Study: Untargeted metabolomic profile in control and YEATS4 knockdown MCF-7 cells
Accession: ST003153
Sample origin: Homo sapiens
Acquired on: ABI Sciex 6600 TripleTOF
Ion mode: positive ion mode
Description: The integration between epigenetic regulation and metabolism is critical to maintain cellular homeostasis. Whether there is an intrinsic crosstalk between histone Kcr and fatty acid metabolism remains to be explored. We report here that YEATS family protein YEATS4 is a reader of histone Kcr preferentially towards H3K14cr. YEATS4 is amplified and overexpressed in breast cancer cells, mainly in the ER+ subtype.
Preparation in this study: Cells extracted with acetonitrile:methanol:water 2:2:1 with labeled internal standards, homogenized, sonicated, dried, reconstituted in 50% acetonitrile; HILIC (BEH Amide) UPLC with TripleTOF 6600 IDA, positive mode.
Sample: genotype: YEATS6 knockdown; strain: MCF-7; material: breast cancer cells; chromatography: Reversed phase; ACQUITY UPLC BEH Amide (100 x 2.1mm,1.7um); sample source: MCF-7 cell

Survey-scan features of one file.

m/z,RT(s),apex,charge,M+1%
303.242,41,2.6e3,-,-
223.983,41,2.3e3,-,-
447.363,41,2.0e3,-,-
686.230,41,1.8e3,-,-
476.335,41,1.7e3,-,-
428.328,42,1.0e4,-,-
235.190,42,9.5e3,1,17
677.572,42,9.0e3,-,-
309.254,42,6.4e3,-,-
357.295,42,6.1e3,-,-
675.562,42,6.0e3,-,-
412.332,42,5.9e3,-,-
395.306,42,5.6e3,-,-
664.486,42,5.4e3,-,-
413.213,42,4.9e3,-,-
157.081,42,3.8e3,-,-
238.188,42,3.6e3,-,-
281.258,42,3.4e3,-,-
699.560,42,3.1e3,-,-
531.431,42,2.5e3,-,-
685.232,42,2.1e3,-,-
292.236,42,1.9e3,-,-
249.121,42,1.6e3,-,-
298.285,42,1.2e4,-,-
279.170,42,1.0e4,-,-
167.039,42,6.5e3,-,-
336.268,42,6.5e3,-,-
201.205,42,6.4e3,-,-
283.130,42,6.1e3,-,-
250.997,42,4.5e3,-,-
426.310,42,4.1e3,-,-
211.176,42,2.6e3,-,-
371.330,42,2.6e3,-,-
680.511,42,2.5e3,-,-
334.252,42,2.4e3,-,-
268.237,42,2.3e3,-,-
327.020,42,1.7e3,-,-
268.112,42,1.5e3,-,-
221.172,43,1.2e4,-,-
695.532,43,9.0e3,1,46
